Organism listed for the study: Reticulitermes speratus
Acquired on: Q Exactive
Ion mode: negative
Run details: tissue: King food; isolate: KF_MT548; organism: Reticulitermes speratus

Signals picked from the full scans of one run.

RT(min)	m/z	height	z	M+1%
13.56	348.8613	1.7e5	-	-
13.56	529.8058	1.6e5	-	-
13.56	507.8012	1.4e5	1	29
13.56	539.7899	1.2e5	-	-
13.56	502.7835	1.1e5	1	13
13.56	390.8729	1.1e5	-	-
13.70	469.7841	1.5e5	-	-
13.70	500.7880	1.3e5	-	-
14.31	348.8613	1.3e5	-	-
14.31	511.7957	1.2e5	1	27
14.31	500.7878	1.1e5	-	-
14.31	469.7839	9.5e4	-	-
14.73	469.7837	1.9e5	-	-
14.73	500.7875	1.6e5	-	-
14.73	511.7948	1.3e5	1	28
14.73	348.8610	1.1e5	-	-
14.91	660.7141	9.4e4	-	-
14.91	500.7879	8.6e4	-	-
15.19	469.7839	9.7e5	-	-
15.19	500.7878	8.3e5	-	-
15.19	352.8557	6.3e5	1	8
15.19	511.7954	6.1e5	1	20
15.19	348.8613	2.0e5	-	-
15.19	507.8011	1.7e5	1	33
15.19	498.7899	1.6e5	-	-
15.19	390.8730	1.2e5	-	-
15.19	366.9078	1.0e5	-	-
15.19	496.7931	8.6e4	-	-
15.99	500.7879	4.6e5	-	-
15.99	511.7955	3.1e5	1	24
15.99	469.7841	2.6e5	-	-
15.99	502.7834	1.9e5	1	16
15.99	348.8615	1.6e5	-	-
15.99	498.7896	9.5e4	-	-
16.40	327.2924	4.9e5	1	22
16.43	271.2294	2.8e5	1	21
16.43	500.7879	1.3e5	-	-
16.43	511.7957	1.1e5	1	25
16.43	469.7840	9.0e4	-	-
16.43	348.8613	8.5e4	-	-
16.61	698.2912	1.1e5	1	29
16.64	681.3009	7.5e5	1	38
16.73	352.8555	6.5e5	1	7
16.73	469.7837	3.7e5	-	-
16.73	660.7135	3.4e5	-	-
16.73	511.7952	3.1e5	1	22
16.73	348.8611	3.1e5	-	-
16.73	500.7875	2.7e5	-	-
16.73	656.7187	1.2e5	-	-
16.73	350.8599	1.1e5	-	-
16.73	366.9076	1.0e5	-	-
16.73	502.7831	1.0e5	-	-
16.73	390.8730	8.5e4	-	-
16.92	469.7836	1.9e6	-	-
16.92	352.8554	1.6e6	-	-
16.92	500.7877	1.2e6	-	-
16.92	660.7138	1.0e6	-	-
16.92	511.7953	1.0e6	1	22
16.92	348.8613	5.8e5	-	-
16.92	502.7829	4.1e5	1	19
16.92	498.7887	4.0e5	-	-
16.92	390.8730	3.8e5	1	24
16.92	362.8777	3.4e5	1	25
16.92	507.8011	3.1e5	1	33
16.92	366.9078	2.9e5	1	13
16.92	350.8601	2.1e5	-	-
16.92	494.7936	9.4e4	-	-
16.92	432.8232	9.3e4	-	-
17.07	352.8555	6.4e5	-	-
17.07	469.7836	5.3e5	-	-
17.07	500.7875	4.4e5	-	-
17.07	511.7952	2.6e5	1	25
17.07	529.8054	2.2e5	-	-
17.07	348.8611	1.8e5	-	-
17.07	366.9077	1.2e5	-	-
17.07	498.7891	1.0e5	-	-
17.07	390.8733	9.2e4	-	-
17.21	348.8611	2.4e5	-	-
17.21	469.7837	2.2e5	-	-
17.21	507.8010	8.5e4	-	-
17.29	336.8605	2.2e5	1	25
17.32	469.7838	5.9e5	-	-
17.32	352.8555	5.8e5	-	-
17.32	500.7875	5.2e5	-	-
17.32	231.9324	5.2e5	-	-
17.32	511.7951	4.8e5	1	22
17.32	498.7874	3.6e5	-	-
17.32	348.8611	3.4e5	-	-
17.32	496.7923	1.4e5	-	-
17.32	309.8579	1.1e5	-	-
17.32	350.8597	9.9e4	-	-
17.32	507.8012	9.7e4	-	-
17.32	366.9075	9.3e4	-	-
17.32	390.8732	8.8e4	-	-
17.32	349.8694	8.8e4	1	15
18.17	469.7838	5.3e6	-	-
18.17	511.7953	3.6e6	-	-
18.17	500.7876	3.5e6	-	-
18.17	352.8556	2.0e6	-	-
18.17	249.9792	1.6e6	1	6
18.17	557.8372	1.4e6	-	-
18.17	231.9324	1.1e6	-	-
18.17	348.8613	9.3e5	-	-
18.17	498.7906	5.9e5	-	-
18.17	507.8012	5.8e5	-	-
18.17	390.8729	5.0e5	-	-
18.17	362.8776	3.8e5	1	30
18.17	366.9080	3.0e5	1	13
18.17	350.8600	2.8e5	-	-
18.17	510.8021	1.6e5	-	-
18.17	504.7828	1.5e5	-	-
18.17	379.8652	1.5e5	-	-
18.17	233.9315	1.5e5	-	-
18.17	351.8698	1.2e5	-	-
18.17	309.8580	1.1e5	-	-
18.17	505.8052	1.1e5	1	23
18.17	420.8436	1.0e5	-	-
18.17	299.9202	9.1e4	-	-
18.17	221.9476	9.0e4	-	-
18.17	247.9839	8.8e4	-	-
18.17	232.9321	8.4e4	-	-
18.42	511.7953	9.3e5	-	-
18.42	539.7906	4.1e5	-	-
18.45	341.3081	9.5e4	1	22
18.48	469.7838	1.2e6	-	-
18.48	500.7876	9.3e5	-	-
18.48	352.8556	7.3e5	-	-
18.48	498.7880	3.7e5	-	-
18.48	348.8613	2.7e5	-	-
18.48	507.8009	2.7e5	-	-
18.48	362.8776	2.2e5	1	20
18.48	390.8727	2.0e5	-	-
18.48	509.8001	1.8e5	1	31
18.48	366.9077	1.1e5	-	-
18.48	350.8601	9.2e4	-	-
18.94	511.7955	2.8e5	-	-
18.94	336.8606	2.5e5	-	-
18.94	469.7841	2.1e5	-	-
18.94	498.7874	1.0e5	-	-
18.94	348.8614	9.7e4	-	-
19.05	469.7839	9.8e5	-	-
19.05	511.7954	8.2e5	1	22
19.05	500.7879	5.6e5	-	-
19.05	352.8557	4.9e5	1	7
19.05	539.7907	4.1e5	-	-
19.05	498.7877	3.7e5	-	-
19.05	557.8374	2.7e5	-	-
19.05	502.7834	1.9e5	1	19
19.05	507.8012	1.7e5	-	-
19.05	348.8614	1.7e5	-	-
19.05	509.8004	1.5e5	-	-
19.05	390.8729	1.3e5	-	-
19.08	342.8795	1.0e5	-	-
19.12	258.9175	1.4e5	1	6
19.30	469.7840	4.3e5	-	-
19.30	352.8558	2.9e5	1	8
19.30	498.7880	1.2e5	-	-
19.30	507.8015	1.1e5	-	-
19.36	369.3031	1.0e6	1	24
19.36	407.2595	1.2e5	1	20
19.36	391.2856	1.1e5	1	20
19.91	469.7841	1.3e6	-	-
19.91	511.7954	9.2e5	1	19
19.91	500.7876	6.4e5	-	-
19.91	352.8556	4.7e5	1	9
19.91	498.7883	2.0e5	-	-
19.91	509.8004	1.7e5	1	24
19.91	507.8014	1.4e5	-	-
19.91	348.8613	1.3e5	-	-
19.91	309.8581	9.9e4	-	-
19.91	366.9079	9.3e4	-	-
20.32	655.4476	5.6e5	1	40
20.44	355.3229	1.6e7	1	25
20.44	439.2857	1.1e6	1	23
20.44	423.3119	8.8e5	1	25
20.44	500.2469	5.7e5	1	41
20.44	455.2496	2.8e5	1	26
20.44	485.2826	2.3e5	1	26
20.44	507.2735	2.1e5	1	22
20.44	471.2934	1.5e5	1	24
20.44	503.2557	1.5e5	1	33
20.44	523.2491	1.4e5	1	31
20.44	391.3008	1.2e5	-	-
20.44	491.2998	1.2e5	1	18
20.44	401.3295	1.2e5	1	23
20.44	569.2441	1.0e5	1	29
20.44	585.2160	1.0e5	1	18
20.44	584.2087	9.3e4	-	-
21.04	299.2608	1.4e5	1	17
21.07	469.7841	2.5e5	-	-
21.07	500.7878	2.3e5	-	-
21.07	660.7139	1.6e5	-	-
21.10	511.7954	1.6e5	-	-
21.10	348.8614	1.2e5	-	-
21.47	351.1884	2.5e5	1	21
21.49	500.7878	1.1e6	-	-
21.49	511.7953	8.3e5	1	23
21.49	469.7840	8.1e5	-	-
21.49	539.7907	4.8e5	-	-
21.49	502.7829	4.1e5	1	17
